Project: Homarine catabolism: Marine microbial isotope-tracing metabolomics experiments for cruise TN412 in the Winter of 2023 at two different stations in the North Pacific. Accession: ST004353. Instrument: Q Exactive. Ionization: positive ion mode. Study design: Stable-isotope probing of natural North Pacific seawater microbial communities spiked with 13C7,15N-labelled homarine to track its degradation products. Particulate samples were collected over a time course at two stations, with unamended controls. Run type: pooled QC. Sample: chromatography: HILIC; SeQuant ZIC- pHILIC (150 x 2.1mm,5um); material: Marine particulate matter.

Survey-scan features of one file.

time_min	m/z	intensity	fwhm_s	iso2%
5.72	360.324	6.7e4	44	-
5.72	297.913	5.5e4	22	-
5.72	404.873	4.4e4	16	-
5.72	157.170	3.1e4	8	-
5.74	298.909	1.2e5	14	-
5.74	338.902	9.1e4	16	-
5.74	148.993	4.3e4	12	-
5.74	153.139	3.4e4	35	-
5.74	404.032	3.4e4	10	-
5.75	277.922	9.3e4	8	-
5.77	383.886	8.1e4	10	-
5.77	210.059	4.8e4	32	-
5.77	366.373	3.6e4	30	-
5.77	98.985	3.4e4	42	-
5.77	382.891	3.0e4	14	-
5.79	100.076	1.5e5	48	-
5.79	232.937	1.4e5	13	-
5.79	213.931	9.1e4	19	-
5.79	112.051	6.8e4	8	-
5.79	319.055	6.7e4	13	-
5.79	402.892	4.6e4	5	-
5.79	447.877	4.2e4	6	-
5.79	105.045	3.3e4	8	-
5.79	103.051	3.3e4	13	-
5.79	341.037	3.0e4	17	-
5.80	192.945	1.8e5	9	-
5.80	147.959	1.7e5	17	-
5.80	110.060	7.6e4	23	-
5.80	178.123	7.4e4	133	-
5.80	362.900	6.9e4	9	-
5.80	243.055	4.1e4	31	-
5.80	94.547	4.0e4	17	-
5.80	77.039	3.9e4	24	-
5.80	423.879	3.8e4	9	-
5.82	317.915	7.9e4	11	-
5.82	159.030	3.5e4	90	-
5.83	474.201	3.7e4	8	-
5.85	126.066	3.1e5	4	-
5.85	125.071	2.9e5	4	-
5.85	109.076	2.9e5	4	-
5.85	166.098	2.8e5	4	-
5.85	165.114	2.8e5	4	-
5.85	128.082	2.5e5	5	-
5.85	139.098	2.4e5	7	-
5.85	85.077	2.3e5	4	-
5.85	113.071	2.2e5	4	-
5.85	111.056	2.1e5	4	-
5.85	114.066	2.1e5	20	-
5.85	108.056	2.0e5	6	-
5.85	138.066	1.8e5	4	-
5.85	319.895	1.6e5	25	-
5.85	232.120	1.5e5	9	-
5.85	123.056	1.4e5	5	-
5.85	96.056	1.3e5	7	-
5.85	195.124	1.2e5	4	-
5.85	100.051	1.2e5	4	-
5.85	233.114	1.1e5	6	-
5.85	117.066	1.1e5	9	-
5.85	236.114	1.0e5	4	-
5.85	141.102	9.5e4	5	-
5.85	111.067	8.2e4	4	-
5.85	230.140	6.9e4	6	-
5.85	89.071	6.7e4	8	-
5.85	198.099	5.8e4	6	-
5.85	157.097	5.0e4	11	-
5.85	93.045	4.7e4	7	-
5.85	262.144	4.2e4	24	-
5.85	129.066	4.1e4	20	-
5.85	106.066	3.9e4	52	-
5.85	239.149	3.8e4	26	-
5.85	85.051	3.1e4	27	-
5.85	191.111	3.1e4	12	-
5.86	96.081	8.6e4	27	-
5.88	234.185	5.7e4	39	-
5.88	124.044	5.2e4	71	-
5.93	355.368	3.1e4	23	-
5.93	141.114	2.9e4	24	-
5.94	242.223	4.2e4	13	-
5.94	335.158	3.6e4	21	-
5.96	110.072	2.4e5	4	-
5.96	136.087	1.3e5	7	-
5.96	109.076	8.5e4	6	-
5.96	157.097	3.8e4	8	-
5.96	195.088	3.6e4	8	-
5.99	113.110	2.2e5	45	-
5.99	241.155	1.4e5	306	-
5.99	163.075	4.1e4	38	-
6.00	196.083	2.0e5	22	-
6.02	473.198	1.7e5	222	-
6.02	212.074	6.1e4	9	-
6.02	156.049	5.6e4	14	-
6.02	112.421	4.1e4	6	-
6.02	91.051	3.2e4	40	-
6.04	111.805	5.2e4	113	-
6.04	199.111	4.1e4	12	-
6.04	420.146	3.7e4	12	-
6.04	199.169	3.5e4	18	-
6.04	464.883	3.4e4	12	-
6.05	380.875	8.5e4	15	-
6.05	274.936	4.1e4	13	-
6.05	199.181	3.3e4	9	-
6.07	166.975	7.4e4	36	-
6.07	127.073	7.4e4	43	-
6.07	166.073	4.1e4	18	-
6.07	171.138	3.5e4	24	-
6.08	176.035	9.9e4	15	-
6.08	446.847	4.6e4	13	-
6.08	91.042	4.1e4	22	-
6.08	158.081	3.0e4	7	-
6.10	223.977	2.0e5	318	-
6.10	93.070	1.9e5	191	-
6.10	220.133	1.0e5	34	-
6.10	112.051	4.4e4	12	-
6.11	94.547	4.8e4	21	-
6.13	155.057	4.1e4	13	-
6.13	548.865	3.8e4	9	-
6.13	124.019	3.1e4	10	-
6.14	208.939	5.3e4	24	-
6.14	73.532	4.1e4	18	-
6.14	424.864	3.4e4	14	-
6.16	340.882	1.7e5	44	-
6.16	256.166	6.2e4	53	-
6.16	257.267	5.2e4	43	-
6.16	239.149	3.9e4	9	-
6.17	318.900	1.1e5	30	-
6.17	343.296	6.6e4	34	-
6.19	384.358	4.5e4	18	-
6.19	464.845	3.2e4	15	-
6.21	136.062	2.2e5	12	-
6.21	402.883	6.6e4	37	-
6.21	380.901	6.0e4	46	-
6.22	119.061	6.5e4	6	-
6.22	108.081	3.7e4	11	-
6.24	90.092	2.5e5	16	-
6.24	213.093	4.1e4	47	-
6.25	296.918	1.2e5	27	-
6.25	95.025	1.1e5	19	-
6.25	146.169	7.8e4	14	-
6.25	112.175	7.7e4	12	-
6.25	142.069	7.4e4	20	-
6.25	212.936	6.7e4	51	-
6.25	526.883	6.1e4	21	-
6.25	256.059	6.0e4	42	-
6.27	141.059	1.1e5	22	-
6.27	147.080	6.5e4	10	-
6.27	446.847	6.0e4	19	-
6.27	144.928	4.9e4	20	-
6.28	405.200	7.5e4	53	-
6.28	105.045	4.6e4	47	-
6.28	109.102	4.1e4	8	-
6.30	91.055	2.3e5	136	-
6.30	193.134	7.0e4	35	-
6.30	102.059	7.0e4	16	-
6.30	251.985	6.9e4	167	-
6.30	112.421	5.7e4	21	-
6.30	177.055	5.3e4	90	-
6.31	143.072	2.8e5	22	-
6.31	114.119	1.9e5	275	-
6.31	140.059	1.8e5	17	-
6.31	174.022	1.8e5	17	-
6.31	203.125	1.2e5	20	-
6.31	313.996	1.0e5	13	-
6.31	248.170	8.1e4	63	-
6.31	383.218	8.1e4	13	-
6.31	195.123	6.7e4	12	-
6.31	145.618	5.4e4	20	-
6.31	215.088	4.4e4	15	-
6.33	224.095	9.1e4	15	-
6.33	110.097	8.3e4	46	-
6.36	140.055	8.0e4	13	-
6.36	147.076	8.0e4	23	-
6.36	334.944	6.2e4	41	-
6.37	196.108	2.8e5	20	-
6.37	85.077	2.0e5	4	-
6.37	100.079	1.4e5	20	-
6.37	168.057	1.4e5	16	-
6.37	160.037	1.0e5	18	-
6.37	96.045	7.8e4	18	-
6.37	95.069	5.5e4	9	-
6.37	227.198	5.2e4	5	-
6.37	77.039	4.6e4	15	-
6.39	84.048	9.7e4	10	-
6.39	313.176	9.0e4	122	-
6.39	95.050	7.0e4	43	-
6.39	125.074	6.9e4	17	-
6.39	147.081	5.6e4	19	-
6.39	88.051	3.8e4	30	-
6.39	78.035	3.4e4	12	-
6.40	148.080	2.8e5	21	-
6.40	257.180	5.8e4	11	-
6.40	180.159	5.5e4	55	-
6.40	91.042	5.4e4	24	-
6.42	239.149	3.9e4	9	-
6.43	290.269	5.1e4	19	-
6.43	93.058	4.7e4	20	-
6.43	360.324	4.2e4	63	-
6.43	526.883	4.2e4	21	-
6.45	251.991	2.3e5	74	-
6.45	142.086	9.4e4	60	-
6.45	168.088	5.3e4	16	-
6.46	122.072	3.0e5	4	-
6.46	97.076	3.0e5	5	-
6.46	137.082	2.6e5	5	-
6.46	140.082	2.4e5	5	-
6.46	126.066	2.3e5	12	-
6.46	136.087	1.6e5	5	-
6.46	151.098	1.6e5	4	-
6.46	165.114	1.3e5	9	-
6.46	261.121	1.3e5	116	-
6.46	166.098	1.2e5	9	-
6.46	96.081	1.1e5	32	-
6.46	163.098	9.8e4	5	-
6.46	108.056	5.1e4	6	-
6.48	277.199	2.0e5	321	-
6.48	94.547	7.9e4	14	-
6.48	130.958	4.9e4	29	-
6.48	177.055	4.9e4	22	-
6.48	97.089	4.3e4	77	-
6.49	73.077	1.9e5	8	-
6.49	343.296	4.6e4	46	-
6.49	274.936	4.1e4	6	-
6.51	234.185	7.2e4	7	-
6.51	208.939	4.4e4	5	-
6.51	226.180	3.9e4	15	-
6.54	230.248	6.7e4	33	-
6.54	315.301	5.0e4	16	-
6.54	228.232	4.4e4	17	-
6.54	319.895	4.2e4	16	-
6.54	289.041	3.6e4	12	-
6.54	112.025	3.3e4	49	-
6.55	158.118	2.0e5	25	-
6.55	311.021	6.6e4	11	-
6.55	329.280	5.9e4	38	-
6.55	275.075	5.9e4	17	-
6.55	210.050	4.3e4	17	-
6.55	366.373	3.6e4	6	-
6.55	122.097	3.5e4	25	-
6.55	171.138	3.3e4	9	-
6.55	262.143	3.2e4	9	-
6.55	548.865	3.1e4	28	-
6.55	310.310	3.0e4	17	-
6.57	200.049	6.9e4	35	-
6.57	189.073	5.9e4	19	-
6.58	89.108	4.4e4	72	-
6.58	392.288	3.1e4	11	-
6.60	125.082	3.1e5	4	-
6.60	99.056	2.6e5	95	-
6.60	128.082	2.0e5	5	-
6.60	84.056	1.9e5	6	-
6.60	113.071	1.9e5	4	-
6.60	87.092	1.8e5	48	-
6.60	165.114	1.7e5	4	-
6.60	117.066	1.7e5	5	-
6.60	114.066	1.6e5	4	-
6.60	111.092	1.6e5	4	-
6.60	139.098	1.6e5	5	-
6.60	109.076	1.6e5	5	-
6.60	166.098	1.6e5	4	-
6.60	102.067	1.5e5	4	-
6.60	87.056	1.5e5	4	-
6.60	103.087	1.5e5	5	-
6.60	81.045	1.4e5	201	-
6.60	75.056	1.3e5	43	-
6.60	127.087	1.2e5	4	-
6.60	138.103	1.1e5	6	-
6.60	123.056	1.1e5	5	-
6.60	108.056	1.0e5	6	-
6.60	220.119	1.0e5	6	-
6.60	89.071	1.0e5	5	-
6.60	202.108	9.6e4	6	-
6.60	100.051	9.1e4	7	-
6.60	96.056	8.5e4	4	-
6.60	195.088	7.6e4	10	-
6.60	116.082	7.3e4	3	-
6.60	107.061	6.6e4	5	-
6.60	111.067	5.8e4	6	-
6.60	166.072	5.4e4	9	-
6.60	125.091	5.2e4	16	-
6.60	85.040	5.0e4	7	-
6.60	103.051	4.8e4	9	-
6.60	95.050	4.6e4	13	-
6.60	121.078	4.5e4	14	-
6.60	117.102	4.1e4	18	-
6.60	69.045	4.1e4	28	-
6.60	228.123	4.0e4	6	-
6.60	139.123	3.8e4	26	-
6.60	239.149	3.1e4	9	-
6.61	167.083	3.8e4	17	-
6.63	113.110	1.7e5	17	-
6.63	105.070	4.2e4	25	-
6.64	112.421	3.6e4	10	-
6.66	284.197	7.4e4	64	-
6.66	103.055	7.2e4	19	-
6.66	339.264	5.6e4	53	-
6.66	257.267	4.5e4	14	-
6.68	118.123	2.9e5	18	-
6.68	240.142	1.2e5	120	-
6.68	127.073	7.3e4	19	-
6.71	94.546	5.4e4	12	-
6.71	105.045	3.7e4	12	-
6.71	153.139	3.2e4	51	-
6.72	137.046	2.1e5	24	-
6.72	174.137	1.3e5	18	-
6.72	112.051	5.7e4	9	-
6.72	282.030	3.0e4	34	-
6.74	128.131	8.5e4	17	-
6.74	65.027	3.2e4	76	-
6.74	208.939	3.1e4	18	-
6.74	199.181	3.0e4	19	-
6.78	109.102	3.4e4	63	-
6.80	174.113	4.0e4	12	-
6.80	362.023	3.2e4	53	-
6.80	266.007	2.9e4	14	-
6.81	218.139	7.0e4	22	-
6.81	112.051	6.5e4	11	-
6.83	172.097	3.7e4	74	-
6.83	252.025	3.3e4	50	-
6.83	112.062	3.3e4	30	-
6.83	150.027	3.2e4	83	-
6.86	85.077	2.0e5	7	-
6.86	105.045	4.0e4	6	-
6.86	106.065	3.2e4	44	-
6.87	95.050	5.9e4	6	-
6.91	130.159	1.9e5	38	-
6.91	186.113	6.2e4	17	-
6.92	113.110	1.6e5	6	-
6.94	89.072	5.0e4	71	-
6.94	105.045	4.4e4	4	-
6.94	138.066	3.9e4	20	-
6.95	225.207	1.4e5	104	-
6.95	365.207	3.0e4	57	-
6.97	102.092	2.3e5	366	-
6.97	213.094	4.1e4	27	-
6.97	355.934	3.8e4	30	-
6.97	112.421	3.6e4	7	-
6.97	193.127	3.4e4	18	-
6.97	165.071	3.2e4	15	-
6.98	94.546	7.0e4	19	-
7.01	95.050	5.1e4	8	-
7.01	335.158	3.0e4	19	-
7.03	115.095	4.4e4	77	-
7.04	188.092	5.3e4	12	-
7.04	228.123	3.3e4	51	-
7.04	162.076	3.0e4	28	-
7.06	155.082	5.5e4	17	-
7.06	160.097	3.1e4	34	-
7.07	95.050	5.5e4	7	-
7.11	173.129	2.8e5	19	-
7.11	112.051	1.9e5	5	-
7.12	75.056	1.2e5	9	-
7.12	94.546	6.5e4	13	-
7.12	84.081	3.0e4	35	-
7.14	341.104	5.7e4	61	-
7.14	165.076	3.4e4	39	-
7.15	232.119	1.3e5	26	-
7.15	330.060	4.7e4	26	-
7.15	163.075	4.0e4	47	-
7.15	355.368	3.1e4	33	-
7.15	123.056	3.1e4	57	-
7.15	83.038	3.0e4	14	-
7.17	138.049	1.4e5	6	-
7.17	216.095	4.1e4	77	-
7.20	150.077	1.9e5	14	-
7.20	182.103	6.5e4	19	-
7.20	112.421	3.3e4	19	-
7.21	193.095	6.5e4	100	-
7.21	88.113	6.2e4	89	-
7.21	105.045	3.6e4	12	-
7.23	160.031	4.9e4	17	-
7.23	354.099	3.0e4	23	-
7.24	310.310	3.1e4	31	-
7.24	171.138	3.0e4	49	-
7.26	94.546	9.9e4	7	-
7.26	112.175	4.2e4	14	-
7.27	85.077	1.7e5	8	-
7.27	138.043	1.4e5	15	-
7.27	210.058	4.1e4	85	-
7.27	126.092	3.9e4	28	-
7.29	228.098	1.7e5	15	-
7.29	250.080	8.8e4	15	-
7.29	158.081	3.9e4	35	-
7.29	274.936	3.2e4	10	-
7.30	113.048	3.3e4	14	-
7.30	93.045	3.0e4	10	-
7.33	163.116	3.0e4	14	-
7.35	187.058	4.4e4	37	-
7.35	168.069	3.1e4	37	-
7.37	70.066	8.3e4	31	-
7.37	77.039	4.3e4	22	-
7.37	114.128	3.6e4	21	-
7.38	113.109	1.5e5	28	-
7.38	312.041	1.2e5	192	-
7.38	212.139	1.1e5	17	-
7.38	168.150	4.1e4	17	-
7.38	105.045	3.4e4	14	-
7.38	213.123	3.3e4	36	-
7.38	195.088	3.0e4	47	-
7.38	89.080	3.0e4	29	-
7.40	121.973	3.0e4	36	-
7.40	636.780	3.0e4	6	-
